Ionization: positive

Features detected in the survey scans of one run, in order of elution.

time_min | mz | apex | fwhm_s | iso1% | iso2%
0.94 | 279.092 | 6.2e3 | 95 | - | -
0.94 | 300.005 | 3.8e3 | 4 | - | -
0.94 | 275.090 | 2.4e3 | 3 | - | -
0.95 | 248.149 | 2.1e4 | 7 | 11 | -
0.97 | 177.954 | 7.0e3 | 15 | - | -
0.97 | 274.965 | 3.7e3 | 5 | - | -
0.97 | 204.043 | 2.8e3 | 6 | - | -
0.97 | 255.942 | 7.9e3 | 5 | - | -
0.98 | 298.039 | 3.9e3 | 8 | 21 | -
0.98 | 176.036 | 1.8e4 | 3 | - | -
1.01 | 86.095 | 1.5e4 | 3 | 5 | -
1.01 | 275.090 | 8.2e3 | 4 | - | -
1.01 | 234.062 | 5.4e3 | 3 | - | -
1.01 | 301.140 | 5.0e3 | 2 | - | -
1.01 | 359.042 | 4.7e3 | 4 | - | -
1.01 | 200.074 | 4.5e3 | 3 | - | -
1.01 | 327.052 | 4.1e3 | 4 | - | -
1.01 | 319.153 | 3.8e3 | 2 | - | -
1.01 | 318.017 | 3.6e3 | 4 | 14 | -
1.01 | 232.026 | 2.7e3 | 4 | - | -
1.01 | 432.240 | 2.7e3 | 2 | - | -
1.01 | 399.109 | 2.7e3 | 3 | - | -
1.01 | 238.033 | 2.4e3 | 3 | - | -
1.01 | 300.005 | 6.9e3 | 4 | - | -
1.01 | 347.149 | 5.6e3 | 3 | 20 | -
1.01 | 233.043 | 4.9e3 | 4 | - | -
1.01 | 229.083 | 3.9e3 | 3 | - | -
1.01 | 470.187 | 3.1e3 | 3 | - | -
1.01 | 360.181 | 3.0e3 | 2 | - | -
1.01 | 268.020 | 2.3e3 | 2 | - | -
1.02 | 198.941 | 1.3e4 | 1 | - | -
1.02 | 77.039 | 1.1e4 | 1 | - | -
1.02 | 88.023 | 9.3e3 | 1 | - | -
1.02 | 318.878 | 8.7e3 | 1 | - | -
1.02 | 151.035 | 7.5e3 | 1 | - | -
1.02 | 231.907 | 6.7e3 | 15 | - | -
1.02 | 350.836 | 6.7e3 | 2 | - | -
1.02 | 368.846 | 5.8e3 | 2 | - | -
1.02 | 428.001 | 3.1e3 | 3 | - | -
1.02 | 101.950 | 2.9e3 | 54 | - | -
1.02 | 361.869 | 2.7e3 | 3 | - | -
1.02 | 135.118 | 2.4e3 | 2 | - | -
1.03 | 343.064 | 2.9e3 | 4 | - | -
1.04 | 170.064 | 4.3e3 | 6 | 19 | -
1.05 | 385.127 | 1.7e4 | 5 | 17 | -
1.05 | 250.077 | 3.0e3 | 7 | - | -
1.06 | 239.969 | 3.7e3 | 3 | - | -
1.07 | 255.945 | 8.9e3 | 5 | - | -
1.07 | 236.992 | 3.1e3 | 2 | - | -
1.08 | 357.079 | 2.9e3 | 20 | - | -
1.09 | 255.000 | 3.9e3 | 6 | - | -
1.10 | 272.960 | 4.8e3 | 2 | - | -
1.11 | 189.007 | 9.6e3 | 3 | - | -
1.11 | 331.993 | 3.0e3 | 3 | - | -
1.11 | 241.995 | 2.5e3 | 5 | - | -
1.12 | 241.156 | 3.0e3 | 15 | - | -
1.12 | 236.989 | 2.7e3 | 6 | - | -
1.13 | 258.130 | 3.4e3 | 7 | - | -
1.14 | 255.000 | 3.9e3 | 6 | - | -
1.15 | 239.962 | 3.7e3 | 3 | - | -
1.16 | 239.966 | 3.6e3 | 3 | 26 | -
1.17 | 275.984 | 2.8e3 | 5 | - | -
1.17 | 325.915 | 3.0e3 | 22 | - | -
1.18 | 272.933 | 4.1e3 | 5 | - | -
1.18 | 272.936 | 4.1e3 | 3 | - | -
1.18 | 175.048 | 3.8e3 | 4 | - | -
1.18 | 230.889 | 2.6e3 | 33 | - | -
1.19 | 255.942 | 9.7e3 | 7 | - | -
1.19 | 218.151 | 8.8e3 | 14 | 13 | -
1.19 | 279.907 | 2.7e3 | 24 | - | -
1.20 | 275.987 | 2.5e3 | 9 | - | -
1.20 | 220.169 | 2.5e3 | 4 | - | -
1.22 | 308.954 | 3.2e3 | 25 | - | -
1.22 | 236.986 | 2.7e3 | 5 | - | -
1.23 | 275.984 | 2.5e3 | 3 | - | -
1.23 | 177.953 | 5.6e3 | 43 | - | -
1.24 | 271.920 | 2.7e3 | 4 | - | -
1.25 | 172.999 | 3.6e3 | 39 | - | -
1.25 | 241.995 | 2.7e3 | 7 | - | -
1.26 | 153.065 | 3.1e3 | 4 | - | -
1.26 | 258.979 | 2.8e3 | 21 | - | -
1.26 | 119.034 | 2.8e3 | 5 | - | -
1.27 | 274.110 | 2.8e3 | 5 | 15 | -
1.28 | 130.016 | 3.9e3 | 96 | - | -
1.28 | 282.907 | 2.6e3 | 11 | - | -
1.29 | 255.000 | 4.0e3 | 3 | - | -
1.29 | 348.069 | 7.0e3 | 6 | 13 | -
1.30 | 275.984 | 2.7e3 | 3 | - | -
1.30 | 275.987 | 2.6e3 | 4 | - | -
1.31 | 282.903 | 2.4e3 | 3 | - | -
1.31 | 218.142 | 1.6e4 | 3 | 10 | -
1.31 | 200.995 | 2.7e3 | 95 | - | -
1.33 | 112.006 | 2.5e3 | 77 | - | -
1.33 | 220.169 | 2.4e3 | 3 | - | -
1.34 | 239.962 | 4.1e3 | 3 | - | -
1.34 | 255.000 | 4.0e3 | 7 | - | -
1.34 | 236.986 | 2.6e3 | 4 | - | -
1.36 | 110.008 | 1.4e4 | 174 | - | -
1.36 | 158.961 | 5.4e3 | 30 | - | -
1.36 | 220.166 | 2.4e3 | 2 | - | -
1.36 | 255.945 | 1.0e4 | 10 | - | -
1.36 | 194.156 | 3.8e3 | 5 | - | -
1.36 | 263.928 | 2.8e3 | 23 | - | -
1.37 | 272.933 | 4.2e3 | 9 | - | -
1.37 | 216.089 | 2.6e3 | 4 | - | -
1.37 | 357.077 | 3.4e3 | 20 | - | -
1.38 | 239.962 | 3.9e3 | 2 | - | -
1.38 | 236.992 | 2.7e3 | 3 | - | -
1.39 | 236.989 | 2.6e3 | 3 | - | -
1.39 | 271.916 | 2.5e3 | 5 | - | -
1.40 | 239.966 | 4.0e3 | 6 | - | -
1.40 | 231.907 | 3.7e3 | 15 | - | -
1.41 | 255.942 | 1.1e4 | 7 | - | -
1.41 | 282.907 | 2.7e3 | 7 | - | -
1.41 | 111.009 | 2.4e3 | 78 | - | -
1.41 | 216.083 | 2.4e3 | 1 | - | -
1.42 | 275.987 | 2.7e3 | 7 | - | -
1.44 | 257.975 | 1.2e4 | 35 | - | -
1.46 | 357.075 | 3.0e3 | 4 | - | -
1.46 | 220.999 | 7.2e3 | 2 | - | -
1.47 | 271.913 | 2.7e3 | 2 | - | -
1.47 | 306.081 | 1.4e4 | 6 | - | -
1.47 | 258.130 | 3.1e3 | 13 | - | -
1.48 | 353.040 | 1.2e4 | 6 | - | -
1.48 | 284.099 | 5.4e3 | 6 | 15 | -
1.48 | 322.054 | 4.9e3 | 7 | - | -
1.48 | 193.005 | 2.8e3 | 5 | - | -
1.48 | 269.086 | 2.7e3 | 6 | - | -
1.49 | 220.995 | 8.1e3 | 4 | - | -
1.49 | 159.027 | 7.7e3 | 7 | - | -
1.49 | 429.067 | 3.6e3 | 6 | 17 | -
1.49 | 482.999 | 2.6e3 | 6 | 22 | -
1.49 | 412.076 | 4.5e3 | 6 | - | -
1.49 | 229.155 | 4.2e3 | 5 | 16 | -
1.49 | 371.051 | 4.1e3 | 6 | 20 | -
1.49 | 119.035 | 2.8e3 | 6 | - | -
1.50 | 236.986 | 2.5e3 | 2 | - | -
1.52 | 88.954 | 2.0e4 | 2 | - | -
1.52 | 141.000 | 1.6e4 | 1 | - | -
1.52 | 198.941 | 1.2e4 | 2 | - | -
1.52 | 318.879 | 1.0e4 | 1 | - | -
1.52 | 77.039 | 1.0e4 | 1 | - | -
1.52 | 100.112 | 6.4e3 | 1 | - | -
1.52 | 368.844 | 5.2e3 | 2 | - | -
1.52 | 467.026 | 4.3e3 | 1 | - | -
1.52 | 86.956 | 3.7e3 | 2 | - | -
1.52 | 256.950 | 2.8e3 | 2 | - | -
1.53 | 325.915 | 2.8e3 | 6 | - | -
1.54 | 282.907 | 2.4e3 | 2 | - | -
1.54 | 271.920 | 2.4e3 | 3 | - | -
1.54 | 257.979 | 1.1e4 | 5 | - | -
1.54 | 258.979 | 2.6e3 | 100 | - | -
1.56 | 254.997 | 4.4e3 | 10 | - | -
1.57 | 255.942 | 9.4e3 | 4 | - | -
1.57 | 236.986 | 2.8e3 | 3 | - | -
1.57 | 279.907 | 2.7e3 | 22 | - | -
1.58 | 216.083 | 2.7e3 | 7 | - | -
1.58 | 220.169 | 2.5e3 | 5 | - | -
1.59 | 271.916 | 2.4e3 | 5 | - | -
1.60 | 218.974 | 2.9e3 | 15 | - | -
1.61 | 239.969 | 3.6e3 | 2 | - | -
1.61 | 282.907 | 2.7e3 | 4 | 18 | -
1.62 | 215.092 | 6.5e3 | 134 | - | -
1.65 | 230.889 | 2.4e3 | 10 | - | -
1.66 | 291.964 | 3.6e3 | 54 | - | -
1.66 | 271.916 | 2.5e3 | 3 | - | -
1.66 | 174.081 | 5.4e3 | 5 | 14 | -
1.66 | 338.948 | 3.6e3 | 51 | - | -
1.67 | 235.049 | 2.9e3 | 5 | - | -
1.67 | 241.995 | 2.9e3 | 10 | - | -
1.68 | 257.975 | 1.2e4 | 2 | - | -
1.68 | 157.104 | 5.3e3 | 5 | - | -
1.68 | 189.053 | 3.0e3 | 25 | - | -
1.69 | 169.048 | 4.3e3 | 3 | - | -
1.69 | 231.907 | 3.7e3 | 11 | - | -
1.69 | 308.954 | 3.3e3 | 22 | - | -
1.70 | 357.079 | 3.6e3 | 21 | 21 | -
1.70 | 162.007 | 6.2e3 | 73 | - | -
1.70 | 255.000 | 4.7e3 | 3 | - | -
1.70 | 190.004 | 2.4e3 | 58 | - | -
1.71 | 289.926 | 6.1e3 | 57 | - | -
1.71 | 357.074 | 3.3e3 | 5 | 23 | -
1.71 | 263.928 | 3.0e3 | 30 | - | -
1.71 | 282.907 | 2.8e3 | 4 | 15 | -
1.71 | 185.559 | 3.6e3 | 78 | - | -
1.72 | 254.997 | 4.6e3 | 6 | - | -
1.72 | 187.055 | 1.3e4 | 73 | 20 | -
1.72 | 274.965 | 5.0e3 | 87 | - | -
1.73 | 160.987 | 1.6e4 | 172 | - | -
1.73 | 171.992 | 3.5e3 | 90 | - | -
1.74 | 257.975 | 1.4e4 | 3 | - | -
1.74 | 108.536 | 5.1e3 | 50 | - | -
1.74 | 147.989 | 3.1e3 | 86 | - | -
1.74 | 220.023 | 1.3e4 | 58 | - | -
1.74 | 79.018 | 1.1e4 | 95 | - | -
1.74 | 204.045 | 4.0e3 | 55 | - | -
1.75 | 275.984 | 3.1e3 | 3 | - | -
1.75 | 118.122 | 9.9e3 | 51 | 7 | -
1.76 | 145.000 | 5.2e3 | 103 | - | -
1.76 | 241.995 | 2.8e3 | 4 | - | -
